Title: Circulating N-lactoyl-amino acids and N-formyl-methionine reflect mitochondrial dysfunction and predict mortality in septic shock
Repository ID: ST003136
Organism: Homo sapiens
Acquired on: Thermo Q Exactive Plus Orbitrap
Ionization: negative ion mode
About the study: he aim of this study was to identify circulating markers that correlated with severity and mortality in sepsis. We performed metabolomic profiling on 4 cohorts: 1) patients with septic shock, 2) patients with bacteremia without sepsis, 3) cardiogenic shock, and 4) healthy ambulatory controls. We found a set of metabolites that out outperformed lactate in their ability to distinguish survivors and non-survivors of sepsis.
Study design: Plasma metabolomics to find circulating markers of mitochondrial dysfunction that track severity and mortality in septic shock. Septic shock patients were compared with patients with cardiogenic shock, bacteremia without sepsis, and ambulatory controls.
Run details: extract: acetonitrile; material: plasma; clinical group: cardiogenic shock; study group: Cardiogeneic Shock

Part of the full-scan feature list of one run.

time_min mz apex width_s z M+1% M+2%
3.65 199.954 1.1e5 22 - - -
3.65 74.940 1.1e5 25 - - -
3.65 515.180 1.1e5 6 - - -
3.65 282.992 9.5e4 8 - - -
3.65 280.994 9.1e4 8 - - -
3.65 318.967 6.3e4 6 - - -
3.65 120.049 6.2e4 7 - - -
3.65 106.923 5.8e4 21 - - -
3.65 695.999 4.0e4 11 - - -
3.65 196.843 3.4e4 14 - - -
3.67 128.035 6.3e5 8 - - -
3.67 302.115 6.2e5 6 - - -
3.67 127.051 5.7e5 6 - - -
3.67 72.943 5.6e5 23 - - -
3.67 112.986 4.9e5 17 - - -
3.67 140.976 3.8e5 24 1 15 94
3.67 447.094 3.3e5 7 - - -
3.67 168.030 2.8e5 6 - - -
3.67 89.970 2.4e5 24 - - -
3.67 245.093 2.3e5 5 - - -
3.67 326.089 1.9e5 10 - - -
3.67 130.051 1.8e5 13 - - -
3.67 215.010 1.6e5 107 - - -
3.67 219.114 1.6e5 5 - - -
3.67 293.067 1.4e5 8 - - -
3.67 611.380 1.2e5 8 - - -
3.67 125.946 1.1e5 25 - - -
3.67 132.868 1.1e5 48 - - -
3.67 288.779 9.6e4 17 - - -
3.67 123.949 9.4e4 27 - - -
3.67 317.152 8.6e4 12 - - -
3.67 121.044 6.1e4 5 - - -
3.67 108.920 5.9e4 23 - - -
3.67 121.033 5.4e4 8 - - -
3.67 335.102 5.4e4 5 - - -
3.67 303.980 4.6e4 5 - - -
3.69 117.019 7.9e5 6 1 6 -
3.69 166.018 7.8e5 7 - - -
3.69 134.895 6.9e5 7 - - -
3.69 131.035 5.8e5 11 1 8 -
3.69 129.056 5.7e5 24 - - -
3.69 112.999 5.6e5 6 1 6 -
3.69 139.985 5.6e5 11 - - -
3.69 116.035 5.3e5 13 1 10 -
3.69 88.004 4.5e5 13 - - -
3.69 126.031 3.2e5 15 - - -
3.69 319.059 3.2e5 6 - - -
3.69 196.029 3.2e5 7 - - -
3.69 297.062 3.1e5 8 - - -
3.69 105.019 2.9e5 10 - - -
3.69 159.066 2.4e5 10 - - -
3.69 173.082 2.4e5 11 - - -
3.69 107.050 2.3e5 6 - - -
3.69 261.008 2.1e5 6 - - -
3.69 123.049 1.4e5 11 - - -
3.69 108.030 1.3e5 11 - - -
3.69 286.116 1.1e5 5 - - -
3.69 367.034 1.1e5 5 - - -
3.69 321.056 1.1e5 6 - - -
3.69 337.168 1.1e5 5 - - -
3.69 201.113 9.1e4 12 - - -
3.69 220.062 9.1e4 14 - - -
3.69 138.056 9.1e4 16 - - -
3.69 257.176 8.8e4 7 - - -
3.69 317.115 8.3e4 5 - - -
3.69 627.296 4.8e4 6 - - -
3.69 126.056 4.4e4 16 - - -
3.71 93.997 6.9e5 5 - - -
3.71 481.245 6.4e5 7 1 25 -
3.71 94.981 6.4e5 6 - - -
3.71 105.053 6.1e5 6 - - -
3.71 158.082 5.7e5 6 - - -
3.71 79.957 5.5e5 5 - - -
3.71 220.115 5.1e5 4 - - -
3.71 142.051 5.0e5 12 1 13 -
3.71 357.083 4.7e5 6 - - -
3.71 214.077 4.4e5 4 - - -
3.71 222.077 4.4e5 6 1 14 -
3.71 183.139 4.1e5 5 - - -
3.71 144.067 4.1e5 7 - - -
3.71 159.030 4.1e5 6 - - -
3.71 161.082 2.8e5 4 - - -
3.71 132.055 2.6e5 4 - - -
3.71 187.098 2.4e5 10 - - -
3.71 145.014 2.3e5 7 - - -
3.71 78.986 2.3e5 5 - - -
3.71 129.037 2.3e5 6 - - -
3.71 255.160 2.2e5 11 - - -
3.71 125.991 2.2e5 7 - - -
3.71 127.015 2.1e5 18 - - -
3.71 106.981 2.1e5 5 - - -
3.71 273.008 2.1e5 6 - - -
3.71 210.033 2.0e5 5 - - -
3.71 278.113 1.8e5 5 - - -
3.71 254.040 1.8e5 5 - - -
3.71 217.036 1.8e5 6 - - -
3.71 143.035 1.8e5 6 - - -
3.71 225.077 1.7e5 4 - - -
3.71 201.035 1.7e5 16 - - -
3.71 188.093 1.7e5 5 - - -
3.71 251.021 1.7e5 5 - - -
3.71 275.024 1.7e5 5 - - -
3.71 269.176 1.6e5 6 - - -
3.71 112.015 1.6e5 14 - - -
3.71 152.002 1.6e5 4 - - -
3.71 167.108 1.6e5 6 - - -
3.71 217.086 1.5e5 7 - - -
3.71 281.249 1.5e5 22 - - -
3.71 143.071 1.4e5 22 - - -
3.71 245.013 1.4e5 5 - - -
3.71 172.062 1.3e5 6 - - -
3.71 99.046 1.3e5 6 - - -
3.71 192.981 1.3e5 5 - - -
3.71 122.025 1.2e5 45 - - -
3.71 123.056 1.2e5 5 - - -
3.71 253.145 1.2e5 8 - - -
3.71 106.055 1.1e5 5 - - -
3.71 269.212 1.1e5 16 - - -
3.71 284.991 1.1e5 6 - - -
3.71 313.093 1.0e5 6 - - -
3.71 88.041 9.6e4 13 - - -
3.71 260.097 9.4e4 5 - - -
3.71 359.135 9.3e4 13 - - -
3.71 174.077 9.2e4 5 - - -
3.71 295.051 9.1e4 5 - - -
3.71 171.066 8.5e4 16 - - -
3.71 647.309 8.4e4 8 - - -
3.71 157.051 7.7e4 23 - - -
3.71 113.061 7.0e4 21 - - -
3.71 114.056 6.8e4 14 - - -
3.71 91.051 6.7e4 29 - - -
3.71 295.191 6.7e4 6 - - -
3.71 260.034 6.6e4 5 - - -
3.71 185.082 6.1e4 24 - - -
3.71 649.324 5.7e4 5 - - -
3.71 253.218 5.6e4 10 - - -
3.71 156.030 5.5e4 10 - - -
3.71 157.062 5.4e4 10 - - -
3.71 145.087 5.0e4 8 - - -
3.71 277.096 4.6e4 11 - - -
3.71 100.041 4.4e4 10 - - -
3.71 126.020 4.3e4 15 - - -
3.71 139.015 3.6e4 19 - - -
3.73 144.030 5.9e5 5 - - -
3.73 115.040 4.8e5 14 - - -
3.73 195.033 4.7e5 7 - - -
3.73 74.025 4.5e5 10 - - -
3.73 197.068 4.0e5 11 - - -
3.73 180.034 3.8e5 6 - - -
3.73 158.046 3.6e5 7 - - -
3.73 234.081 1.7e5 6 - - -
3.73 112.040 1.6e5 11 - - -
3.73 186.114 1.6e5 5 - - -
3.73 231.992 1.5e5 5 - - -
3.73 189.004 1.3e5 7 - - -
3.73 279.233 1.2e5 19 - - -
3.73 157.087 1.1e5 22 - - -
3.73 288.010 1.1e5 5 - - -
3.73 249.061 1.1e5 11 - - -
3.73 137.987 9.2e4 7 - - -
3.73 134.013 8.5e4 8 - - -
3.73 98.036 7.4e4 7 - - -
3.73 139.051 7.4e4 14 - - -
3.73 141.031 6.1e4 24 - - -
3.73 259.130 5.0e4 5 - - -
3.73 123.020 5.0e4 35 - - -
3.73 297.244 4.1e4 21 - - -
3.75 195.811 6.9e5 5 - - -
3.75 199.805 4.4e5 5 - - -
3.75 330.919 3.8e5 6 - - -
3.75 111.045 2.9e5 6 - - -
3.75 253.083 2.6e5 5 - - -
3.75 276.978 2.0e5 12 - - -
3.75 332.916 1.6e5 10 - - -
3.75 222.044 1.6e5 5 - - -
3.75 316.660 1.3e5 10 - - -
3.75 267.035 1.2e5 13 - - -
3.75 314.056 1.1e5 5 - - -
3.75 303.012 9.2e4 7 - - -
3.75 328.999 8.1e4 10 - - -
3.75 159.103 7.9e4 16 - - -
3.75 278.938 6.3e4 17 - - -
3.75 335.162 6.3e4 12 - - -
3.75 227.202 4.6e4 40 - - -
3.77 464.302 7.9e5 7 1 25 -
3.77 150.056 4.8e5 12 - - -
3.77 230.997 4.6e5 6 - - -
3.77 128.047 3.6e5 7 - - -
3.77 236.103 2.3e5 6 - - -
3.77 187.061 2.2e5 10 - - -
3.77 243.160 2.1e5 8 - - -
3.77 312.909 2.0e5 8 - - -
3.77 479.229 1.8e5 6 - - -
3.77 259.013 1.1e5 7 - - -
3.77 307.119 1.1e5 8 - - -
3.77 164.023 1.1e5 5 - - -
3.77 179.029 1.0e5 6 - - -
3.77 148.041 9.8e4 34 - - -
3.77 234.931 9.8e4 31 - - -
3.77 314.906 9.0e4 10 - - -
3.77 228.088 8.2e4 5 - - -
3.77 322.093 7.8e4 8 - - -
3.77 361.151 7.4e4 10 - - -
3.77 110.036 6.6e4 23 - - -
3.77 118.041 6.3e4 27 - - -
3.77 118.970 6.1e4 24 - - -
3.77 136.052 5.4e4 20 - - -
3.77 255.114 5.3e4 8 - - -
3.79 278.027 7.2e5 6 2 27 -
3.79 305.055 4.1e5 8 - - -
3.79 232.976 4.0e5 6 - - -
3.79 381.133 3.4e5 6 - - -
3.79 305.034 2.8e5 6 - - -
3.79 266.061 2.6e5 7 - - -
3.79 233.084 2.1e5 7 - - -
3.79 557.061 1.9e5 5 - - -
3.79 174.964 1.6e5 47 - - -
3.79 163.007 1.5e5 8 - - -
3.79 323.134 1.4e5 5 - - -
3.79 383.129 1.3e5 6 - - -
3.79 307.052 1.3e5 8 - - -
3.79 495.037 1.2e5 5 - - -
3.79 226.024 1.2e5 5 - - -
3.79 171.103 8.1e4 37 - - -
3.79 291.084 7.9e4 7 - - -
3.79 294.994 7.8e4 8 - - -
3.79 206.017 6.7e4 8 - - -
3.79 132.946 6.0e4 10 - - -
3.79 114.031 5.1e4 13 - - -
3.79 97.030 4.3e4 16 - - -
3.79 123.902 4.2e4 16 - - -
3.79 140.035 3.9e4 35 - - -
3.81 208.935 7.7e5 7 - - -
3.81 261.088 7.4e5 5 1 15 -
3.81 224.028 6.1e5 6 - - -
3.81 158.021 3.7e5 11 - - -
3.81 207.014 3.4e5 10 - - -
3.81 210.932 3.0e5 7 - - -
3.81 160.936 2.9e5 7 - - -
3.81 343.995 2.7e5 10 - - -
3.81 631.241 2.3e5 7 - - -
3.81 251.095 2.2e5 6 - - -
3.81 162.843 1.8e5 10 - - -
3.81 96.960 1.7e5 7 - - -
3.81 147.047 1.7e5 7 - - -
3.81 303.002 1.6e5 4 - - -
3.81 476.183 1.4e5 23 - - -
3.81 483.187 1.2e5 6 - - -
3.81 267.045 1.2e5 6 - - -
3.81 315.652 1.2e5 7 - - -
3.81 303.135 1.2e5 8 - - -
3.81 287.091 1.2e5 7 - - -
3.81 166.984 1.2e5 11 - - -
3.81 130.087 1.1e5 7 - - -
3.81 391.209 1.1e5 7 - - -
3.81 168.041 1.0e5 5 - - -
3.81 143.131 9.7e4 5 - - -
3.81 204.088 9.4e4 5 - - -
3.81 136.040 9.2e4 18 - - -
3.81 227.022 9.2e4 5 - - -
3.81 208.062 8.8e4 13 - - -
3.81 325.166 8.6e4 6 - - -
3.81 309.652 8.4e4 6 - - -
3.81 200.986 8.1e4 22 - - -
3.81 209.934 7.2e4 6 - - -
3.81 124.040 6.9e4 27 - - -
3.81 179.038 6.7e4 18 - - -
3.81 112.896 5.3e4 7 - - -
3.81 105.038 5.0e4 30 - - -
3.81 94.929 4.6e4 12 - - -
3.81 94.922 4.4e4 15 - - -
3.83 315.042 7.3e5 8 - - -
3.83 116.929 6.7e5 7 - - -
3.83 135.895 5.6e5 12 - - -
3.83 253.093 5.6e5 8 1 12 -
3.83 194.906 5.6e5 6 - - -
3.83 201.027 5.1e5 11 - - -
3.83 262.039 4.5e5 6 - - -
3.83 115.015 3.3e5 11 - - -
3.83 220.971 3.1e5 11 - - -
3.83 229.120 3.0e5 5 - - -
3.83 539.250 2.8e5 5 - - -
3.83 100.023 2.8e5 5 - - -
3.83 213.017 2.3e5 7 - - -
3.83 157.027 2.2e5 8 - - -
3.83 272.105 2.1e5 5 - - -
3.83 164.840 1.9e5 8 - - -
3.83 482.230 1.6e5 5 - - -
3.83 144.013 1.4e5 6 - - -
3.83 398.850 1.4e5 5 - - -
3.83 222.968 1.4e5 11 - - -
3.83 242.044 1.4e5 6 - - -
3.83 597.365 1.3e5 6 - - -
3.83 333.023 1.3e5 6 - - -
3.83 536.135 1.2e5 5 - - -
3.83 219.037 1.2e5 7 - - -
3.83 238.913 1.1e5 5 - - -
3.83 227.104 1.1e5 5 - - -
3.83 186.077 1.1e5 16 - - -
3.83 144.103 1.1e5 7 - - -
3.83 197.046 1.1e5 11 - - -
3.83 314.151 9.5e4 11 - - -
3.83 278.975 9.4e4 12 - - -
3.83 159.024 9.3e4 10 - - -
3.83 195.906 9.3e4 6 - - -
3.83 173.057 8.0e4 14 - - -
3.83 509.276 8.0e4 11 - - -
3.83 183.016 7.7e4 6 - - -
3.83 235.069 7.3e4 6 - - -
3.83 248.064 7.2e4 16 - - -
3.83 166.835 6.9e4 13 - - -
3.83 401.182 6.9e4 7 - - -
3.83 319.998 6.7e4 5 - - -
3.83 138.890 5.7e4 9 - - -
3.83 275.982 5.3e4 11 - - -
3.83 177.041 5.1e4 10 - - -
3.83 214.997 4.8e4 13 - - -
3.83 398.104 4.0e4 17 - - -
3.85 152.884 5.7e5 16 - - -
3.85 98.025 5.2e5 21 - - -
3.85 181.072 5.1e5 7 - - -
3.85 121.051 3.8e5 7 - - -
3.85 193.035 3.5e5 5 - - -
3.85 132.900 2.7e5 11 - - -
3.85 526.762 2.6e5 5 - - -
3.85 568.773 2.6e5 5 - - -
3.85 440.861 2.4e5 5 - - -
3.85 137.892 2.2e5 12 - - -
3.85 267.074 2.2e5 6 - - -
3.85 496.094 2.2e5 6 - - -
3.85 154.881 1.9e5 16 - - -
3.85 140.913 1.6e5 29 - - -
3.85 498.091 1.4e5 5 - - -
3.85 193.072 1.4e5 7 - - -
3.85 303.051 1.3e5 5 - - -
3.85 298.043 9.9e4 5 - - -
3.85 267.124 6.3e4 11 - - -
3.87 268.801 6.2e5 15 - - -
3.87 210.843 3.9e5 14 - - -
3.87 308.078 3.2e5 7 - - -
3.87 212.840 2.3e5 14 - - -
3.87 95.544 1.6e5 5 - - -
3.87 286.772 1.5e5 14 - - -
3.87 328.757 1.5e5 12 - - -
3.87 225.113 8.6e4 9 - - -
3.87 384.718 8.6e4 12 - - -
3.87 288.769 5.5e4 14 - - -
3.87 402.689 5.2e4 9 - - -
3.89 445.162 2.9e5 9 1 28 -
3.89 765.340 2.7e5 5 - - -
3.89 364.156 2.2e5 5 - - -
3.89 440.125 2.1e5 6 1 24 34
3.89 167.086 2.1e5 6 - - -
3.89 326.760 1.8e5 12 - - -
3.89 404.148 1.7e5 6 - - -
3.89 282.150 1.5e5 5 - - -
3.89 167.837 8.0e4 17 - - -
3.89 226.817 8.0e4 12 - - -
3.91 96.970 7.1e5 21 - - -
3.91 150.887 5.3e5 16 - - -
3.91 270.798 4.3e5 15 - - -
3.91 162.839 3.6e5 6 - - -
3.91 525.271 3.3e5 7 1 34 -
3.91 201.802 3.2e5 11 - - -
3.91 208.845 2.9e5 15 - - -
3.91 282.778 1.1e5 14 - - -
3.91 480.214 1.1e5 6 - - -
3.91 429.167 1.1e5 5 - - -
3.91 173.046 9.1e4 22 - - -
3.91 169.834 8.3e4 17 - - -
3.91 227.129 7.4e4 6 - - -
3.91 153.869 7.4e4 10 - - -
3.91 171.139 7.2e4 74 - - -
3.91 330.754 7.1e4 9 - - -
3.91 561.247 6.7e4 5 - - -
3.91 399.167 6.3e4 9 - - -
3.91 224.819 5.8e4 11 - - -
3.91 106.041 5.3e4 15 - - -
3.91 258.099 5.1e4 8 - - -
3.91 340.737 5.0e4 6 - - -
3.91 191.067 4.8e4 11 - - -
3.91 388.713 4.2e4 7 - - -
3.91 189.041 4.1e4 12 - - -
3.93 210.067 6.0e5 7 1 14 -
3.93 386.100 5.9e5 6 1 19 -
3.93 266.804 3.7e5 15 - - -
3.93 251.129 3.1e5 7 - - -
3.93 98.967 2.7e5 21 - - -
3.93 284.775 1.9e5 14 - - -
3.93 241.145 1.7e5 6 - - -
3.93 229.145 1.6e5 8 - - -
3.93 422.077 1.5e5 5 - - -
3.93 272.795 1.4e5 15 - - -
3.93 324.763 1.1e5 12 - - -
3.93 233.103 8.8e4 7 - - -
3.93 262.987 8.6e4 6 - - -
3.93 225.063 7.8e4 5 - - -
3.93 342.733 7.2e4 12 - - -
3.93 386.715 7.2e4 12 - - -
3.93 344.731 6.5e4 12 - - -
